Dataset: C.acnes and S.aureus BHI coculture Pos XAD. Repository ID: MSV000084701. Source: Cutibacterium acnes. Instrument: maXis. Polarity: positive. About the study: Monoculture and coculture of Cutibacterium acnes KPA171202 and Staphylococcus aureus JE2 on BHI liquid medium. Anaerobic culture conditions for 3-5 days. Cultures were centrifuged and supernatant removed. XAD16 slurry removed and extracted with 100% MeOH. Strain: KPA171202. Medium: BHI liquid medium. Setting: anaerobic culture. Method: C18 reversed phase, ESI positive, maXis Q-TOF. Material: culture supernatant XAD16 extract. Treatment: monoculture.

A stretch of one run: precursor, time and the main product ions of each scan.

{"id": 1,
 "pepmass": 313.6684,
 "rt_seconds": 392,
 "mass_to_charge": [116.0713, 156.1005, 178.0596, 188.0423, 205.0723, 206.0562, 217.0737, 231.1175, 255.1176, 273.1335, 274.1359, 275.1367, 301.1270, 302.1287],
 "ab": [13.5, 3.4, 9.5, 3.2, 5.4, 33.3, 3.4, 2.3, 2.7, 100.0, 17.7, 3.1, 16.9, 3.4]}

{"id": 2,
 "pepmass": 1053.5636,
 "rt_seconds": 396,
 "mass_to_charge": [229.1540, 244.1297, 245.1128, 324.1922, 342.1797, 373.1699, 427.2730, 455.2655, 568.3144, 583.3251, 584.3281, 681.4029, 827.4368, 828.4343],
 "ab": [20.0, 24.9, 37.6, 17.0, 20.3, 21.0, 16.3, 28.7, 16.1, 100.0, 22.7, 17.5, 41.6, 14.8]}

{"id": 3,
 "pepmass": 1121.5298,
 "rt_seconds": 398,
 "mass_to_charge": [230.1102, 245.1107, 337.2199, 344.1788, 365.2167, 366.2205, 440.2480, 583.3278, 594.3248, 595.3260, 596.3282, 1104.5101, 1105.5118, 1121.5297],
 "ab": [7.4, 5.6, 9.5, 4.0, 14.3, 10.7, 3.2, 4.2, 21.4, 14.2, 4.9, 8.7, 7.5, 100.0]}

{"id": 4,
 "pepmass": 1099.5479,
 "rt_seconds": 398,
 "mass_to_charge": [183.1490, 230.1121, 252.1336, 337.2229, 338.2251, 359.1587, 365.2180, 366.2214, 440.2486, 506.2267, 594.3244, 595.3298, 596.3253, 870.4407],
 "ab": [4.8, 23.1, 4.6, 35.5, 5.5, 12.3, 72.9, 15.2, 9.5, 9.4, 100.0, 34.7, 6.6, 7.2]}

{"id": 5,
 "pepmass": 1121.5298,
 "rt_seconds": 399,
 "mass_to_charge": [230.1152, 245.1111, 337.2264, 344.1848, 365.2161, 366.2185, 583.3228, 594.3224, 595.3298, 596.3350, 781.4619, 1104.5071, 1105.5215, 1121.5298],
 "ab": [7.3, 7.5, 6.0, 6.5, 15.8, 5.3, 8.5, 21.0, 14.2, 5.0, 4.6, 7.0, 3.9, 100.0]}

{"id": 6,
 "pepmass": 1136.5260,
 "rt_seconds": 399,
 "mass_to_charge": [284.1206, 397.2090, 496.2769, 610.3184, 640.2930, 709.3898, 825.4376, 826.4374, 923.4139, 924.4182, 925.4193, 1038.5470, 1039.5481, 1136.5270],
 "ab": [22.9, 33.7, 24.4, 33.1, 11.9, 22.8, 51.2, 24.2, 100.0, 50.1, 15.7, 27.7, 14.6, 99.0]}

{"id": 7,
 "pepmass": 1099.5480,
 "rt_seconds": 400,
 "mass_to_charge": [183.1474, 230.1129, 337.2219, 344.1794, 359.1610, 365.2175, 366.2211, 440.2507, 506.2265, 594.3249, 595.3305, 596.3281, 660.3014, 870.4337],
 "ab": [6.4, 23.5, 47.2, 9.3, 17.6, 73.6, 18.1, 7.9, 10.8, 100.0, 33.4, 8.3, 7.8, 6.7]}

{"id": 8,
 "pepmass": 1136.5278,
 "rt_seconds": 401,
 "mass_to_charge": [284.1238, 397.2091, 496.2766, 610.3196, 709.3849, 825.4390, 826.4325, 827.4448, 923.4119, 924.4149, 925.4255, 1038.5421, 1039.5580, 1136.5298],
 "ab": [17.8, 43.6, 27.3, 28.6, 27.9, 61.4, 23.2, 16.0, 100.0, 43.9, 19.8, 25.6, 18.2, 95.2]}

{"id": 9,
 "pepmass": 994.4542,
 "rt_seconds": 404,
 "mass_to_charge": [229.1515, 233.1272, 261.1228, 359.1164, 376.1863, 377.1925, 506.1902, 507.1924, 591.2799, 602.2436, 619.2719, 620.2755, 879.3864, 994.4500],
 "ab": [10.7, 22.3, 85.3, 24.5, 100.0, 19.0, 28.4, 11.1, 24.5, 10.7, 60.4, 16.6, 20.8, 17.9]}

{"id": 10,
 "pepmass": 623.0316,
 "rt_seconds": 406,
 "mass_to_charge": [133.0853, 177.1116, 191.1253, 331.9527, 393.9683, 413.9753, 415.9705, 455.9877, 475.9926, 477.9883, 540.0054, 541.0050, 558.0180, 623.0317],
 "ab": [26.3, 18.1, 7.7, 7.9, 26.2, 18.2, 13.1, 18.8, 23.5, 42.0, 98.2, 13.2, 31.6, 100.0]}

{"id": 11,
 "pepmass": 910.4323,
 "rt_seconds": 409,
 "mass_to_charge": [133.0864, 229.1543, 244.1270, 245.1095, 383.2288, 384.2301, 405.2055, 428.2098, 649.3272, 650.3348, 797.3494, 798.3552, 799.3517, 910.4343],
 "ab": [1.4, 5.0, 2.5, 2.0, 3.0, 2.3, 1.9, 1.6, 1.8, 1.4, 8.5, 3.1, 1.8, 100.0]}

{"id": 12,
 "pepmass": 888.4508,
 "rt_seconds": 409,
 "mass_to_charge": [155.0807, 229.1539, 230.1578, 252.1343, 286.1746, 337.2225, 344.1833, 359.1602, 360.1615, 365.2156, 383.2281, 384.2302, 385.2337, 506.2246],
 "ab": [6.7, 58.7, 7.5, 3.6, 22.0, 4.1, 3.4, 27.7, 7.3, 3.5, 100.0, 23.5, 3.7, 6.4]}

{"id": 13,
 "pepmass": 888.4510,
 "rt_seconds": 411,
 "mass_to_charge": [155.0799, 204.0860, 229.1543, 230.1148, 230.1574, 244.1296, 274.0918, 286.1742, 337.2231, 344.1813, 359.1582, 383.2275, 384.2306, 506.2288],
 "ab": [6.7, 5.0, 62.0, 9.1, 8.0, 5.2, 10.5, 21.3, 6.8, 6.9, 28.5, 100.0, 21.5, 6.6]}

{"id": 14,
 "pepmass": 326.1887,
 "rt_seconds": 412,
 "mass_to_charge": [116.0686, 130.0483, 147.0758, 169.1311, 178.0708, 179.1171, 184.1310, 197.1275, 207.1118, 227.1009, 244.1279, 245.1335, 278.1862, 324.1896],
 "ab": [18.6, 22.8, 39.1, 21.0, 9.1, 100.0, 20.6, 23.6, 40.3, 33.4, 78.8, 13.5, 8.2, 90.0]}

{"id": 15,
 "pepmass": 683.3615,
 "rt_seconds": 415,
 "mass_to_charge": [133.0602, 133.0849, 177.1108, 213.0872, 229.1535, 230.1123, 231.1155, 244.1296, 326.2083, 327.1893, 329.1827, 355.1852, 356.1932, 454.2554],
 "ab": [3.8, 4.4, 2.2, 7.8, 2.3, 100.0, 10.9, 2.2, 1.5, 3.3, 2.9, 11.9, 2.1, 2.1]}

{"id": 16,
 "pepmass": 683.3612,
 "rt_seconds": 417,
 "mass_to_charge": [133.0608, 133.0856, 213.0865, 214.1040, 229.1542, 230.1125, 231.1149, 232.1187, 244.1304, 327.1885, 329.1793, 355.1862, 356.1874, 454.2526],
 "ab": [2.0, 3.2, 10.9, 1.7, 1.8, 100.0, 11.9, 1.9, 2.9, 4.0, 2.0, 10.2, 2.4, 2.0]}

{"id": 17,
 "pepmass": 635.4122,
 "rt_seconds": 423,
 "mass_to_charge": [124.0786, 129.0898, 131.0891, 133.0862, 138.0960, 146.0950, 147.1021, 173.1164, 177.1115, 191.1250, 202.1168, 229.1534, 235.1545, 357.1772],
 "ab": [12.9, 11.7, 18.2, 100.0, 13.5, 11.6, 27.6, 14.5, 76.6, 22.0, 11.6, 16.7, 17.8, 20.0]}

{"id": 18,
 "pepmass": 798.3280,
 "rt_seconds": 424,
 "mass_to_charge": [133.0851, 177.1117, 229.1540, 244.1258, 372.1535, 441.1726, 459.1837, 460.1877, 556.2026, 574.2097, 575.2083, 711.2968, 780.3248, 798.3288],
 "ab": [7.7, 4.2, 6.5, 3.9, 4.5, 3.9, 51.9, 12.1, 5.1, 11.8, 3.4, 6.6, 4.7, 100.0]}

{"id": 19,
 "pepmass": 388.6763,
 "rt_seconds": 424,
 "mass_to_charge": [136.0745, 141.0652, 159.0767, 185.0874, 197.1275, 198.1288, 203.1021, 204.1066, 213.0938, 225.1213, 294.1460, 340.1510, 341.1483, 366.1634],
 "ab": [47.4, 5.9, 20.2, 7.3, 62.7, 10.4, 100.0, 9.2, 4.2, 16.4, 7.3, 6.7, 5.0, 5.0]}

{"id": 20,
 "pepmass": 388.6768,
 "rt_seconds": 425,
 "mass_to_charge": [136.0745, 137.0783, 141.0623, 159.0782, 185.0919, 187.0719, 197.1280, 198.1357, 203.1021, 204.1073, 225.1257, 294.1483, 340.1533, 383.1899],
 "ab": [50.1, 10.9, 4.6, 22.1, 11.9, 7.0, 86.7, 7.6, 100.0, 13.4, 15.7, 7.0, 17.4, 9.1]}

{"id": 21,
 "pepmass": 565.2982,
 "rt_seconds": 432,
 "mass_to_charge": [133.0844, 177.1113, 193.0964, 194.0997, 213.0866, 221.0904, 226.1169, 230.1129, 231.1165, 318.1406, 339.2020, 446.1986, 468.2436, 559.2875],
 "ab": [13.0, 7.2, 75.9, 8.5, 10.8, 31.6, 49.5, 100.0, 14.4, 7.3, 9.6, 15.1, 20.7, 7.3]}

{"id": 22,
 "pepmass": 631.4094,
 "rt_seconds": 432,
 "mass_to_charge": [129.0904, 133.0847, 147.0998, 173.1145, 177.1117, 191.1293, 217.1326, 229.1536, 230.1104, 235.1560, 361.1522, 389.1505, 479.2765, 567.3301],
 "ab": [19.7, 100.0, 42.0, 23.8, 69.4, 26.7, 16.9, 33.5, 21.2, 18.9, 19.0, 20.6, 16.3, 19.1]}

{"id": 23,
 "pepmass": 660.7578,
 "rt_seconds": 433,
 "mass_to_charge": [129.0897, 133.0856, 136.0721, 147.0987, 173.1013, 177.1116, 182.1227, 191.1294, 203.1024, 215.1366, 221.1361, 229.1545, 247.0886, 657.2909],
 "ab": [17.8, 100.0, 20.7, 42.7, 15.1, 65.0, 16.9, 34.9, 69.0, 15.3, 16.4, 27.6, 19.3, 19.4]}

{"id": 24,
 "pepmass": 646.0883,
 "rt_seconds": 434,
 "mass_to_charge": [129.0884, 133.0844, 147.1010, 153.0987, 173.1196, 177.1104, 183.1464, 187.1146, 191.1248, 221.1426, 229.1557, 235.1538, 245.1225, 360.1920],
 "ab": [17.0, 100.0, 29.2, 16.8, 24.3, 84.7, 16.5, 21.3, 41.0, 18.2, 39.5, 16.8, 18.2, 22.9]}

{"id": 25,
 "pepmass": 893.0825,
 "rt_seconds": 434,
 "mass_to_charge": [177.1091, 186.0742, 204.0861, 215.1333, 229.1504, 230.1115, 244.1303, 274.0916, 275.0972, 292.1020, 316.1878, 344.1790, 495.1880, 891.4637],
 "ab": [14.7, 17.8, 27.4, 8.2, 9.7, 59.0, 10.4, 100.0, 9.5, 37.5, 8.5, 13.8, 9.6, 9.5]}

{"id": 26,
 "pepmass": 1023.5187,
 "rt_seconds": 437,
 "mass_to_charge": [229.1520, 230.1129, 230.1558, 244.1291, 245.1173, 246.1240, 344.1831, 383.2221, 384.2302, 583.3264, 827.4299, 910.4407, 911.4266, 1023.5193],
 "ab": [6.1, 2.0, 2.5, 2.0, 5.5, 2.0, 2.9, 4.5, 3.4, 3.8, 3.7, 5.2, 2.1, 100.0]}

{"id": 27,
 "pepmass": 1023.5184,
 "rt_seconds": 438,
 "mass_to_charge": [211.1405, 229.1546, 244.1302, 245.1189, 302.1674, 344.1793, 383.2245, 384.2298, 405.2164, 583.3339, 649.3441, 827.4222, 910.4348, 1023.5186],
 "ab": [2.4, 5.8, 5.2, 8.1, 2.2, 3.2, 5.1, 3.4, 2.7, 3.4, 2.2, 2.8, 3.7, 100.0]}

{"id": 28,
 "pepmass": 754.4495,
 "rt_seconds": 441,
 "mass_to_charge": [147.0794, 174.1254, 188.1427, 229.1535, 244.1281, 245.1291, 287.2112, 315.2051, 316.2079, 412.2565, 413.2617, 440.2482, 473.2778, 511.3216],
 "ab": [5.7, 15.8, 6.3, 13.6, 100.0, 13.0, 24.4, 52.2, 12.8, 11.4, 5.6, 12.2, 14.0, 8.2]}

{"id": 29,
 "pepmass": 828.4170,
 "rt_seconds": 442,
 "mass_to_charge": [183.1492, 211.1440, 229.1553, 326.2057, 358.1648, 359.1678, 386.1602, 387.1647, 475.2228, 476.2270, 503.2195, 596.2972, 711.3633, 712.3638],
 "ab": [13.3, 24.1, 19.1, 21.7, 100.0, 25.5, 68.0, 23.1, 93.7, 25.2, 32.1, 27.8, 29.3, 15.2]}

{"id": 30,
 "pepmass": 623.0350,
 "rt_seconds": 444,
 "mass_to_charge": [228.1308, 331.9546, 351.9605, 393.9718, 413.9751, 415.9709, 455.9856, 475.9918, 477.9888, 540.0064, 541.0066, 558.0171, 621.4182, 623.0318],
 "ab": [8.0, 14.5, 11.7, 20.3, 17.7, 14.5, 21.0, 22.2, 43.6, 89.9, 13.2, 31.8, 23.6, 100.0]}

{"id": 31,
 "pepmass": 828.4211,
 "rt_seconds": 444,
 "mass_to_charge": [211.1431, 229.1539, 247.0840, 358.1648, 359.1718, 364.1395, 386.1608, 387.1614, 475.2237, 476.2286, 503.2156, 596.2959, 711.3643, 712.3650],
 "ab": [29.1, 20.9, 15.9, 100.0, 18.8, 17.9, 57.2, 17.9, 96.7, 33.1, 21.7, 23.1, 34.9, 18.1]}

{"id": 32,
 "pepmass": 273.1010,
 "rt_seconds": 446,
 "mass_to_charge": [118.0643, 159.0892, 184.0733, 207.1034, 217.0878, 218.0939, 219.1015, 220.1066, 225.1034, 243.0912, 244.0958, 245.1070, 246.1090, 247.1161],
 "ab": [2.4, 2.4, 4.2, 2.2, 20.3, 57.6, 4.4, 1.8, 4.1, 9.1, 7.8, 100.0, 18.2, 2.0]}

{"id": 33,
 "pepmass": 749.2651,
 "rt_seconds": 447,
 "mass_to_charge": [133.0855, 212.1021, 229.1525, 230.1096, 244.1271, 245.0756, 245.1066, 247.0864, 273.1030, 321.1225, 336.1516, 386.1242, 387.1266, 388.1370],
 "ab": [13.5, 5.3, 16.2, 5.8, 10.5, 6.1, 14.3, 9.4, 5.2, 6.3, 10.5, 100.0, 26.2, 6.0]}

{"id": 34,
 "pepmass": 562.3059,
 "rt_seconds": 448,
 "mass_to_charge": [170.1166, 199.1062, 217.1321, 227.1025, 229.1186, 245.1260, 295.1646, 344.1797, 358.2124, 392.2202, 427.2680, 455.2630, 472.2903, 486.2716],
 "ab": [39.2, 98.2, 50.6, 99.1, 34.6, 97.9, 80.4, 100.0, 29.8, 54.2, 28.6, 45.1, 42.4, 51.1]}

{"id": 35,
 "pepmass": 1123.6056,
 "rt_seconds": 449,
 "mass_to_charge": [295.1649, 344.1795, 345.1864, 392.2166, 455.2635, 472.2395, 511.2904, 539.2853, 540.2874, 583.3215, 584.3284, 652.3683, 653.3723, 780.4276],
 "ab": [52.4, 82.5, 14.3, 57.6, 17.2, 40.8, 30.5, 100.0, 34.5, 49.4, 16.7, 83.1, 31.4, 33.6]}

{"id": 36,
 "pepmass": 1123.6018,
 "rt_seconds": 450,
 "mass_to_charge": [295.1638, 344.1805, 392.2173, 454.2290, 472.2380, 511.2904, 539.2853, 540.2889, 583.3235, 584.3272, 652.3701, 653.3717, 780.4300, 781.4362],
 "ab": [60.9, 85.8, 59.9, 15.4, 38.4, 32.7, 99.8, 30.7, 46.6, 22.4, 100.0, 37.0, 38.5, 15.5]}

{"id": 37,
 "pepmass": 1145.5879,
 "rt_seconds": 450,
 "mass_to_charge": [227.1023, 229.1519, 244.1336, 245.1093, 326.2060, 344.1841, 373.1714, 392.2200, 539.2704, 584.3330, 653.3773, 827.4303, 926.4976, 1145.5912],
 "ab": [2.0, 5.9, 3.0, 6.2, 2.6, 5.7, 3.2, 2.8, 2.4, 2.5, 2.6, 3.2, 2.2, 100.0]}

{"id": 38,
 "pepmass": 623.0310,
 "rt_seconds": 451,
 "mass_to_charge": [229.1516, 331.9531, 393.9694, 413.9750, 415.9713, 455.9849, 457.9779, 475.9952, 477.9892, 540.0048, 541.0065, 558.0161, 559.0217, 623.0330],
 "ab": [6.4, 13.2, 23.4, 14.6, 11.1, 15.2, 5.7, 21.6, 36.2, 100.0, 10.4, 33.0, 5.1, 99.5]}

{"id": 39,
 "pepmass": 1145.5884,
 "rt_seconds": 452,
 "mass_to_charge": [229.1579, 230.1079, 244.1295, 245.1160, 344.1765, 437.2248, 472.2796, 511.2877, 583.3150, 653.3718, 773.4127, 834.4566, 926.5031, 1145.5884],
 "ab": [6.1, 8.2, 13.8, 22.4, 10.0, 6.0, 5.8, 9.2, 9.4, 7.0, 5.9, 5.7, 6.5, 100.0]}

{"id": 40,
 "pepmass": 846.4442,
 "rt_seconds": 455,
 "mass_to_charge": [107.0864, 119.0851, 120.0882, 135.0807, 211.1411, 229.1557, 230.1136, 281.1373, 295.1220, 344.1802, 415.2092, 416.2130, 437.1926, 438.1960],
 "ab": [5.3, 47.5, 10.0, 31.2, 5.7, 8.3, 5.6, 16.0, 5.4, 4.7, 35.3, 14.0, 100.0, 5.4]}

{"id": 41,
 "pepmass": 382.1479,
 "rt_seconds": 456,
 "mass_to_charge": [115.0344, 120.0837, 123.1132, 126.0937, 175.0629, 181.0729, 213.0377, 214.0378, 220.0820, 236.1238, 245.1263, 265.0957, 335.1506, 336.2307],
 "ab": [3.9, 6.1, 5.7, 4.1, 4.3, 4.3, 100.0, 13.4, 4.1, 6.5, 5.3, 4.9, 21.8, 7.4]}

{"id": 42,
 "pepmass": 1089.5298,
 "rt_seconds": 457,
 "mass_to_charge": [233.1278, 261.1214, 262.1234, 376.1855, 377.1897, 383.2261, 454.1907, 455.1973, 489.2692, 573.2644, 601.2607, 602.2615, 714.3466, 715.3426],
 "ab": [18.5, 76.0, 13.1, 100.0, 20.0, 10.8, 67.2, 18.4, 10.3, 13.6, 68.8, 24.6, 36.9, 17.6]}

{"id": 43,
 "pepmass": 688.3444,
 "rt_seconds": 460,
 "mass_to_charge": [183.1497, 184.1477, 211.1428, 212.1464, 229.1567, 230.1124, 268.0708, 326.2073, 335.1497, 336.1526, 363.1442, 364.1479, 395.1378, 460.1971],
 "ab": [69.3, 6.8, 61.8, 6.1, 23.2, 6.5, 33.9, 20.2, 100.0, 24.8, 52.1, 13.5, 7.9, 8.4]}

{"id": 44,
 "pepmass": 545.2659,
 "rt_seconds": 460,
 "mass_to_charge": [116.0709, 133.0851, 177.1113, 211.1067, 229.1561, 244.0929, 244.1302, 245.1053, 261.1245, 263.1351, 343.1577, 415.2119, 454.1896, 455.1926],
 "ab": [22.7, 15.6, 16.9, 32.8, 27.3, 34.6, 17.9, 100.0, 23.7, 17.1, 35.1, 22.4, 70.5, 15.6]}

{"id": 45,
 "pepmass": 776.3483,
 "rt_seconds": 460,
 "mass_to_charge": [136.0759, 159.0768, 197.1270, 203.1019, 204.1048, 225.1218, 229.1534, 340.1500, 366.1642, 383.1935, 411.1880, 412.1920, 546.2538, 574.2461],
 "ab": [33.9, 12.4, 11.5, 100.0, 17.5, 15.8, 15.7, 11.8, 14.5, 17.8, 74.1, 14.5, 10.4, 10.1]}

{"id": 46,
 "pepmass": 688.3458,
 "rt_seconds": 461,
 "mass_to_charge": [116.0724, 183.1486, 211.1425, 212.1429, 229.1528, 230.1582, 245.1147, 268.0728, 326.2080, 335.1497, 336.1511, 363.1433, 364.1516, 460.1947],
 "ab": [10.5, 78.5, 62.6, 8.9, 20.9, 12.0, 9.9, 40.2, 18.2, 100.0, 31.6, 65.8, 8.5, 14.6]}

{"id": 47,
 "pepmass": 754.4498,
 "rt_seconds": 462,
 "mass_to_charge": [147.0778, 169.1337, 174.1256, 188.1415, 244.1290, 245.1304, 287.2118, 288.2138, 315.2059, 316.2064, 412.2574, 437.1898, 440.2448, 511.3267],
 "ab": [8.9, 8.6, 11.9, 12.9, 100.0, 17.2, 31.1, 8.1, 57.0, 11.2, 17.3, 14.2, 17.2, 15.7]}

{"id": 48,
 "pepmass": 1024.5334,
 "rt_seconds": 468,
 "mass_to_charge": [245.1126, 295.1634, 355.1614, 373.1712, 392.2195, 393.2201, 455.2695, 511.2906, 539.2864, 540.2912, 583.3246, 584.3320, 652.3679, 653.3751],
 "ab": [50.0, 77.4, 15.6, 14.6, 54.7, 19.6, 21.9, 28.5, 100.0, 14.4, 48.8, 15.1, 41.6, 20.4]}

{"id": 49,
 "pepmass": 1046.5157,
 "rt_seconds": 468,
 "mass_to_charge": [229.1527, 244.1298, 245.1139, 248.1199, 308.1985, 316.1861, 326.2056, 392.2157, 411.1690, 530.2526, 583.3234, 798.3399, 1044.6086, 1046.5165],
 "ab": [9.8, 5.1, 13.2, 3.4, 3.4, 4.2, 3.8, 4.6, 3.6, 8.5, 4.8, 4.0, 3.5, 100.0]}

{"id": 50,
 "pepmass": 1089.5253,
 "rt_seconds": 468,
 "mass_to_charge": [229.1540, 233.1305, 261.1224, 262.1283, 279.1300, 376.1858, 377.1888, 454.1942, 455.1965, 489.2686, 601.2626, 602.2652, 714.3410, 715.3602],
 "ab": [11.4, 18.3, 61.1, 11.1, 7.6, 100.0, 27.7, 50.7, 13.1, 15.3, 61.5, 22.2, 35.2, 8.6]}

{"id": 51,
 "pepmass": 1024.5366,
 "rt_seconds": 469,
 "mass_to_charge": [245.1137, 295.1639, 314.1850, 355.1610, 373.1690, 392.2166, 393.2176, 511.2881, 539.2869, 540.2874, 583.3234, 584.3278, 652.3689, 780.4315],
 "ab": [51.0, 84.7, 26.7, 19.5, 20.1, 73.7, 20.6, 36.6, 100.0, 33.2, 47.2, 18.3, 61.4, 17.2]}

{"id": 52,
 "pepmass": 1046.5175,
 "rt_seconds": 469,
 "mass_to_charge": [169.1246, 197.1251, 212.1081, 245.1127, 342.1869, 344.1808, 423.2220, 530.2462, 583.3099, 654.3862, 828.4340, 849.4078, 1027.3738, 1046.5171],
 "ab": [3.5, 3.3, 3.0, 10.1, 3.1, 3.6, 2.9, 4.9, 5.7, 2.8, 3.0, 3.0, 3.0, 100.0]}

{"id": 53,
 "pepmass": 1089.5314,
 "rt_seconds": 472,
 "mass_to_charge": [233.1293, 261.1217, 326.2066, 344.1872, 376.1847, 377.1831, 454.1890, 489.2661, 573.2653, 601.2590, 602.2575, 714.3463, 715.3456, 926.5176],
 "ab": [16.1, 34.9, 7.5, 10.1, 100.0, 21.1, 43.9, 7.2, 12.8, 79.7, 25.9, 21.2, 17.8, 7.5]}

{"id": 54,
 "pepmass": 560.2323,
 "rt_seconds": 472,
 "mass_to_charge": [130.0641, 131.0660, 227.1026, 233.1036, 245.1065, 246.1072, 257.1066, 258.1066, 299.2610, 303.1101, 320.1308, 431.1695, 432.1710, 444.1683],
 "ab": [56.0, 6.5, 7.4, 9.3, 100.0, 16.4, 40.7, 10.7, 10.6, 15.6, 7.5, 28.9, 10.0, 10.0]}

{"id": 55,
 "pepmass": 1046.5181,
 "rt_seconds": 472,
 "mass_to_charge": [245.1061, 284.1295, 295.1656, 314.1815, 326.2131, 455.2687, 493.2396, 530.2405, 540.2791, 541.2875, 583.3312, 827.4376, 849.4343, 1046.5205],
 "ab": [2.0, 1.1, 1.4, 1.2, 1.1, 1.4, 1.0, 1.8, 1.6, 1.6, 1.3, 1.2, 1.6, 100.0]}

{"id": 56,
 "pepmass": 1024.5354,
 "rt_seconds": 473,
 "mass_to_charge": [245.1116, 295.1634, 314.1852, 355.1613, 373.1720, 392.2176, 511.2906, 539.2863, 540.2891, 583.3229, 584.3253, 652.3687, 653.3732, 780.4266],
 "ab": [51.1, 91.4, 22.8, 21.3, 24.0, 91.7, 32.8, 100.0, 33.0, 48.4, 17.5, 68.0, 26.3, 20.1]}

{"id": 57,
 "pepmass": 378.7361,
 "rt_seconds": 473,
 "mass_to_charge": [105.0348, 130.0652, 147.0740, 169.1327, 176.1420, 177.1453, 211.1411, 227.0998, 244.1281, 247.0833, 249.1015, 289.2238, 317.2225, 318.2264],
 "ab": [3.9, 17.4, 7.7, 5.1, 100.0, 12.1, 5.0, 15.3, 23.2, 4.6, 5.2, 6.9, 27.6, 6.2]}

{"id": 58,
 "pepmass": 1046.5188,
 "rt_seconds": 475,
 "mass_to_charge": [203.0997, 229.1521, 244.1248, 245.1143, 296.1626, 344.1772, 356.1459, 428.2175, 511.2711, 583.3246, 584.3225, 849.4050, 918.4875, 1046.5173],
 "ab": [1.1, 2.5, 1.4, 4.0, 1.1, 1.5, 1.1, 1.4, 1.2, 1.5, 1.1, 1.6, 1.3, 100.0]}

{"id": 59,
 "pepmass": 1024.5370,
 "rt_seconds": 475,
 "mass_to_charge": [245.1111, 295.1648, 314.1857, 342.1792, 355.1624, 373.1714, 392.2178, 511.2914, 539.2866, 540.2910, 583.3204, 652.3691, 653.3732, 780.4287],
 "ab": [44.9, 73.6, 17.4, 18.1, 19.8, 24.1, 75.6, 34.5, 100.0, 28.5, 50.0, 57.7, 24.0, 16.6]}

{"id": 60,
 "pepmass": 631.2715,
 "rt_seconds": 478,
 "mass_to_charge": [183.0917, 184.0734, 185.0788, 223.0733, 229.0966, 229.1558, 230.0993, 231.0976, 231.1116, 240.0948, 241.0791, 245.1204, 258.1067, 328.1609],
 "ab": [6.7, 28.8, 5.4, 4.6, 100.0, 5.6, 17.3, 4.6, 4.7, 6.8, 9.9, 3.9, 18.8, 6.4]}

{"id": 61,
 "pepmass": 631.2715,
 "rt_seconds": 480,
 "mass_to_charge": [147.0775, 183.0908, 184.0745, 185.0780, 188.0686, 199.1086, 229.0966, 230.0983, 241.0799, 258.1078, 276.1142, 283.1373, 328.1584, 485.1958],
 "ab": [8.0, 22.3, 23.8, 4.5, 5.4, 4.3, 100.0, 10.0, 10.1, 23.3, 8.3, 5.6, 8.7, 5.6]}

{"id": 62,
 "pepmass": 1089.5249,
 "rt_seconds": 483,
 "mass_to_charge": [233.1279, 261.1223, 262.1208, 343.1606, 344.1840, 376.1846, 377.1879, 454.1901, 489.2686, 573.2656, 601.2591, 602.2579, 714.3459, 715.3704],
 "ab": [34.9, 80.0, 19.4, 15.9, 16.0, 100.0, 14.1, 74.7, 15.8, 24.2, 97.4, 17.2, 33.6, 15.8]}

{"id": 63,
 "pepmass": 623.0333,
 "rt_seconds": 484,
 "mass_to_charge": [331.9522, 351.9615, 373.9643, 393.9691, 413.9762, 415.9748, 455.9843, 475.9946, 477.9886, 478.9853, 540.0060, 541.0085, 558.0164, 623.0299],
 "ab": [11.3, 9.4, 6.2, 15.3, 15.4, 14.2, 21.1, 27.1, 36.9, 7.1, 91.4, 12.5, 33.4, 100.0]}

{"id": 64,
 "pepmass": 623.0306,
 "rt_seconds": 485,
 "mass_to_charge": [331.9540, 351.9613, 353.9505, 373.9618, 393.9682, 413.9763, 415.9713, 455.9878, 475.9926, 477.9904, 540.0053, 541.0049, 558.0165, 623.0319],
 "ab": [13.3, 7.6, 9.4, 7.2, 29.1, 17.6, 10.7, 19.9, 27.4, 36.9, 100.0, 14.2, 30.5, 99.9]}

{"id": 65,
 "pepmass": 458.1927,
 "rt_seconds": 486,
 "mass_to_charge": [123.1148, 131.9942, 154.0478, 156.0749, 170.0546, 181.0981, 184.0773, 184.1472, 189.0347, 190.0966, 202.0510, 229.1545, 230.1599, 284.0879],
 "ab": [8.8, 6.9, 13.9, 5.6, 6.7, 5.6, 5.7, 5.7, 5.7, 5.8, 6.3, 100.0, 21.3, 7.0]}

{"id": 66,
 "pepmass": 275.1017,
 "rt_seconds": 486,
 "mass_to_charge": [118.0641, 147.0439, 156.0808, 159.0928, 165.0513, 168.0784, 183.0923, 184.0738, 185.0786, 202.0882, 202.1232, 203.0889, 203.1324, 229.0985],
 "ab": [6.8, 10.8, 37.4, 8.8, 6.3, 16.4, 6.8, 100.0, 15.0, 27.3, 7.1, 6.3, 7.8, 5.8]}

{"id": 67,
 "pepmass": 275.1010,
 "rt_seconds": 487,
 "mass_to_charge": [147.0425, 148.0441, 156.0777, 159.0881, 168.0905, 184.0740, 185.1068, 188.0693, 202.0898, 203.0868, 220.0943, 229.0932, 258.0794, 261.1308],
 "ab": [32.1, 6.5, 13.9, 12.8, 7.3, 100.0, 7.8, 5.9, 30.6, 8.7, 6.2, 6.6, 7.4, 6.1]}

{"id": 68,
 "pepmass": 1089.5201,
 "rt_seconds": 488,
 "mass_to_charge": [233.1252, 244.1265, 245.1165, 261.1265, 262.1204, 279.1349, 376.1858, 377.1814, 454.1909, 455.1948, 601.2572, 602.2624, 603.2638, 714.3453],
 "ab": [18.1, 13.2, 14.2, 56.2, 12.0, 15.1, 100.0, 22.8, 57.5, 13.0, 65.1, 30.8, 12.1, 32.1]}

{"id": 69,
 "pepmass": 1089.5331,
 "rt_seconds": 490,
 "mass_to_charge": [229.1554, 233.1305, 261.1213, 262.1341, 376.1862, 377.1974, 454.1985, 455.1988, 573.2725, 601.2599, 602.2629, 714.3448, 715.3425, 974.4611],
 "ab": [12.1, 11.2, 48.9, 9.0, 100.0, 10.6, 33.7, 16.8, 8.0, 48.3, 14.0, 30.6, 8.8, 8.0]}

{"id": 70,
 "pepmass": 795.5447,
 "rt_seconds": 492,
 "mass_to_charge": [157.0536, 229.1535, 230.1152, 244.1225, 245.1153, 248.0938, 248.1331, 302.1786, 326.1346, 342.1817, 415.2144, 478.1102, 480.1675, 795.5423],
 "ab": [5.7, 11.4, 5.5, 9.2, 7.2, 5.1, 4.8, 4.8, 5.9, 6.0, 5.7, 5.0, 5.6, 100.0]}

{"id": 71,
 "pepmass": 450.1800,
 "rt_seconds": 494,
 "mass_to_charge": [130.0643, 131.0675, 158.0600, 232.0977, 245.1061, 246.1109, 247.1164, 257.1065, 275.1165, 276.1256, 285.1009, 303.1070, 321.1220, 322.1263],
 "ab": [84.7, 7.0, 4.7, 9.2, 54.8, 22.8, 4.4, 18.3, 32.3, 6.3, 7.1, 10.3, 100.0, 21.0]}

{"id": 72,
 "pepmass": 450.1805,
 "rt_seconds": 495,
 "mass_to_charge": [130.0642, 131.0659, 158.0589, 232.1002, 245.1081, 246.1112, 257.1070, 258.1081, 259.1243, 275.1164, 276.1179, 303.1105, 321.1215, 322.1252],
 "ab": [91.9, 7.3, 5.9, 9.9, 58.3, 24.7, 26.9, 6.8, 5.0, 35.7, 9.2, 8.9, 100.0, 19.3]}

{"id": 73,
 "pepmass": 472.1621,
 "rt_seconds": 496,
 "mass_to_charge": [120.0785, 130.0680, 140.0686, 156.0804, 179.0775, 198.1093, 203.0476, 214.0866, 229.1501, 297.1027, 300.2589, 325.0898, 343.1047, 344.1040],
 "ab": [8.9, 15.9, 6.5, 5.6, 5.8, 5.0, 9.6, 8.4, 7.8, 7.7, 5.5, 8.9, 100.0, 16.6]}

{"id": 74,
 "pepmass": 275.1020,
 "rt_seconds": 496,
 "mass_to_charge": [118.0665, 130.0634, 146.0621, 147.0415, 156.0790, 159.0873, 168.0789, 184.0752, 198.0573, 202.0874, 203.0861, 211.0901, 240.0582, 256.2593],
 "ab": [7.4, 8.1, 5.4, 8.9, 24.2, 11.4, 34.9, 100.0, 5.6, 51.0, 7.5, 5.4, 7.7, 6.0]}

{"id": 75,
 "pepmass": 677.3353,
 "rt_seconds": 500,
 "mass_to_charge": [147.0748, 183.1463, 195.1147, 211.1818, 228.0896, 229.1549, 239.1725, 244.1344, 321.1295, 322.1199, 326.2189, 515.2864, 516.2888, 677.3395],
 "ab": [6.8, 7.4, 6.8, 8.0, 7.3, 26.2, 11.1, 17.1, 19.3, 7.0, 6.8, 81.2, 27.2, 100.0]}

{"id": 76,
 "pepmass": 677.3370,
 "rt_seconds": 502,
 "mass_to_charge": [183.1532, 211.1792, 229.1545, 239.1729, 244.1331, 247.1102, 321.1217, 336.2249, 339.2450, 361.0762, 515.2808, 516.2885, 517.2844, 677.3350],
 "ab": [8.6, 13.5, 14.2, 15.0, 16.5, 5.7, 13.0, 5.7, 7.4, 6.7, 100.0, 31.6, 10.9, 70.2]}

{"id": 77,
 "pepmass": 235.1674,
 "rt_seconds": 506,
 "mass_to_charge": [105.0715, 123.0442, 128.0469, 164.0942, 165.0960, 165.1379, 178.0969, 179.1064, 180.1097, 188.1166, 193.1350, 206.0951, 207.0969, 235.1666],
 "ab": [5.7, 13.7, 13.2, 38.5, 14.1, 6.7, 5.4, 100.0, 19.1, 6.9, 21.6, 86.6, 16.6, 95.2]}

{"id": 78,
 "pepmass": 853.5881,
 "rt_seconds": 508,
 "mass_to_charge": [229.1524, 245.1157, 299.2581, 308.2024, 342.1840, 344.1821, 391.2755, 405.1133, 440.2457, 475.1510, 522.2218, 851.3148, 851.3923, 853.5878],
 "ab": [12.6, 7.6, 4.2, 5.6, 4.4, 3.8, 4.2, 4.4, 5.6, 4.1, 4.4, 4.7, 3.9, 100.0]}

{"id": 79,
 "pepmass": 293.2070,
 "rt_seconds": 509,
 "mass_to_charge": [103.0510, 120.0797, 121.0868, 130.0667, 131.0434, 149.0604, 158.0618, 165.0518, 166.0855, 175.1147, 221.1543, 247.1153, 249.1617, 293.2080],
 "ab": [6.5, 100.0, 9.7, 6.7, 3.9, 6.2, 5.5, 5.4, 20.8, 4.3, 4.0, 4.0, 13.0, 5.4]}

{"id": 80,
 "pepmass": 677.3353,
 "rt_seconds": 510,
 "mass_to_charge": [116.0682, 185.0414, 195.0754, 229.1511, 244.1263, 245.1109, 339.2500, 361.0670, 381.2519, 472.3043, 515.2820, 516.2862, 517.2791, 677.3377],
 "ab": [3.5, 3.1, 3.3, 5.5, 4.5, 3.2, 7.6, 4.2, 2.6, 6.0, 100.0, 19.1, 4.7, 89.8]}

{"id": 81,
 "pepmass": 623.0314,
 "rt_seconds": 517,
 "mass_to_charge": [331.9509, 351.9574, 353.9564, 393.9692, 413.9754, 415.9711, 455.9868, 457.9850, 475.9944, 477.9891, 540.0060, 541.0124, 558.0176, 623.0328],
 "ab": [15.9, 9.2, 6.2, 23.1, 17.6, 22.6, 26.7, 6.4, 24.4, 36.3, 100.0, 13.0, 39.3, 95.2]}

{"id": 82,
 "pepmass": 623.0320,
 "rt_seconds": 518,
 "mass_to_charge": [289.9425, 291.9377, 331.9515, 393.9708, 413.9746, 415.9738, 455.9869, 457.9837, 475.9936, 477.9901, 540.0062, 541.0045, 558.0158, 623.0330],
 "ab": [7.4, 8.4, 16.2, 24.7, 13.7, 18.8, 24.2, 7.8, 24.4, 47.6, 100.0, 14.4, 34.9, 98.8]}

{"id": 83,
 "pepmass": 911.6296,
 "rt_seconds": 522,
 "mass_to_charge": [111.0811, 166.0849, 185.0993, 244.1255, 296.1380, 309.1557, 322.0992, 344.1704, 484.2598, 524.2051, 530.2546, 580.2499, 587.5575, 911.6269],
 "ab": [7.1, 7.0, 4.2, 10.3, 4.5, 5.0, 6.5, 4.2, 4.2, 4.2, 3.9, 3.8, 3.7, 100.0]}

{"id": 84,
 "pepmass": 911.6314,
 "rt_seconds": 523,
 "mass_to_charge": [213.1231, 227.1044, 229.1455, 244.1317, 245.1125, 245.1316, 337.1976, 344.1761, 454.2007, 532.2446, 570.2969, 677.3354, 909.4392, 911.6288],
 "ab": [4.5, 4.1, 9.9, 5.0, 6.3, 4.8, 3.8, 4.1, 4.7, 4.6, 4.2, 5.2, 6.3, 100.0]}

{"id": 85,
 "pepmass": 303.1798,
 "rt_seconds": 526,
 "mass_to_charge": [121.0124, 122.0126, 137.0085, 153.0020, 154.0003, 155.0170, 171.0138, 172.0146, 173.0080, 194.0314, 221.0990, 222.1051, 237.0988, 238.0992],
 "ab": [8.3, 4.9, 8.2, 6.9, 4.8, 26.8, 100.0, 19.3, 7.0, 5.9, 4.8, 4.7, 15.3, 4.5]}

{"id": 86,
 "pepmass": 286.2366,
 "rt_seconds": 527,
 "mass_to_charge": [116.0689, 121.0148, 132.1039, 137.0084, 153.0031, 155.0172, 156.0194, 171.0139, 172.0126, 173.0114, 178.1369, 221.0998, 223.1540, 237.0936],
 "ab": [4.1, 5.4, 7.7, 9.1, 5.4, 40.9, 6.0, 100.0, 16.2, 9.1, 4.7, 5.2, 5.7, 5.3]}

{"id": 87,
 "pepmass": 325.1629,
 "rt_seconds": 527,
 "mass_to_charge": [137.0063, 155.0170, 156.0142, 171.0143, 172.0124, 173.0088, 181.0677, 203.0902, 221.1013, 232.1301, 234.1238, 237.0979, 280.1281, 303.1798],
 "ab": [5.9, 43.0, 7.8, 100.0, 12.1, 6.4, 7.7, 8.0, 15.7, 5.3, 6.4, 26.1, 5.9, 10.0]}

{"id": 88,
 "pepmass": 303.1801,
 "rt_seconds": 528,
 "mass_to_charge": [121.0126, 122.0214, 137.0047, 139.0339, 155.0186, 156.9992, 171.0131, 173.0046, 203.0773, 212.0966, 221.0985, 237.0982, 239.1040, 286.1574],
 "ab": [7.8, 8.4, 9.2, 4.7, 36.9, 9.1, 100.0, 8.1, 8.1, 5.4, 16.1, 15.3, 6.0, 6.0]}

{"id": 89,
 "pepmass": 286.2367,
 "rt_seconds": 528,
 "mass_to_charge": [110.0701, 116.0726, 132.1042, 137.0067, 153.0063, 155.0186, 156.0180, 156.9987, 171.0133, 172.0118, 173.0085, 178.1334, 222.1076, 237.0941],
 "ab": [8.4, 12.0, 16.4, 9.4, 6.1, 40.4, 6.1, 6.5, 100.0, 15.4, 12.0, 9.1, 6.4, 7.1]}

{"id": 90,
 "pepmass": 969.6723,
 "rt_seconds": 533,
 "mass_to_charge": [183.1538, 229.1541, 244.1265, 318.1471, 364.0578, 407.3130, 447.3109, 468.1439, 519.2571, 585.1746, 587.5481, 923.4548, 924.4580, 969.6703],
 "ab": [6.4, 14.2, 10.5, 7.6, 6.0, 6.4, 6.1, 6.6, 6.3, 6.2, 7.2, 11.3, 8.0, 100.0]}

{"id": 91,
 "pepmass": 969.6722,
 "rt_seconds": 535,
 "mass_to_charge": [120.0817, 218.1293, 229.1495, 244.1283, 280.1677, 284.1518, 316.1566, 360.1862, 399.1939, 524.1926, 827.4286, 923.4615, 967.4548, 969.6775],
 "ab": [3.8, 3.6, 3.2, 6.0, 3.7, 3.4, 4.1, 3.6, 3.3, 3.2, 5.7, 3.3, 4.7, 100.0]}
